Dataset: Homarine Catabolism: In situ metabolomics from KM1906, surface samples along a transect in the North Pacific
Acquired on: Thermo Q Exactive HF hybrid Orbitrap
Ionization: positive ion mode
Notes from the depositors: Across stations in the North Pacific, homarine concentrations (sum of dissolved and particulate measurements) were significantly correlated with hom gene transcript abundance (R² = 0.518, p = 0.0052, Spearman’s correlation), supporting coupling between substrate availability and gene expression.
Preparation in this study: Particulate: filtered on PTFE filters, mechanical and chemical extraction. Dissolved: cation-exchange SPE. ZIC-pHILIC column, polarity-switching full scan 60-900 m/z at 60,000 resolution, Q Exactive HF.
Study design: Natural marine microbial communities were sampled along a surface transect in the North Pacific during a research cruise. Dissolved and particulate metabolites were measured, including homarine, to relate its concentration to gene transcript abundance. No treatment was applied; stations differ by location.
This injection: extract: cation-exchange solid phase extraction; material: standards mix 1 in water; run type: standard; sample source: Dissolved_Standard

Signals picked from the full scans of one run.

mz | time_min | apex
460.270 | 5.62 | 2.2e4
191.111 | 5.62 | 2.1e4
173.129 | 5.62 | 1.7e4
160.133 | 5.64 | 2.4e4
183.161 | 5.64 | 2.4e4
195.123 | 5.64 | 2.2e4
166.050 | 5.64 | 1.9e4
149.117 | 5.64 | 1.9e4
262.144 | 5.64 | 1.9e4
381.384 | 5.64 | 1.8e4
358.234 | 5.64 | 1.7e4
166.975 | 5.65 | 2.0e4
93.070 | 5.65 | 1.7e4
73.085 | 5.67 | 3.2e4
312.229 | 5.67 | 2.5e4
75.094 | 5.67 | 2.2e4
230.085 | 5.67 | 1.9e4
61.085 | 5.68 | 2.7e4
399.891 | 5.68 | 2.2e4
218.309 | 5.70 | 2.4e4
332.186 | 5.70 | 2.4e4
401.888 | 5.70 | 1.9e4
141.984 | 5.70 | 1.8e4
167.084 | 5.70 | 1.6e4
133.105 | 5.71 | 2.8e4
256.059 | 5.71 | 2.7e4
191.111 | 5.71 | 2.0e4
167.093 | 5.71 | 2.0e4
680.480 | 5.73 | 2.8e4
139.050 | 5.73 | 1.8e4
137.059 | 5.73 | 1.8e4
186.953 | 5.74 | 3.9e4
210.058 | 5.74 | 3.6e4
709.516 | 5.74 | 2.2e4
78.956 | 5.74 | 2.2e4
359.205 | 5.74 | 2.1e4
181.015 | 5.74 | 2.0e4
310.061 | 5.76 | 5.0e4
77.039 | 5.76 | 2.6e4
148.112 | 5.76 | 2.3e4
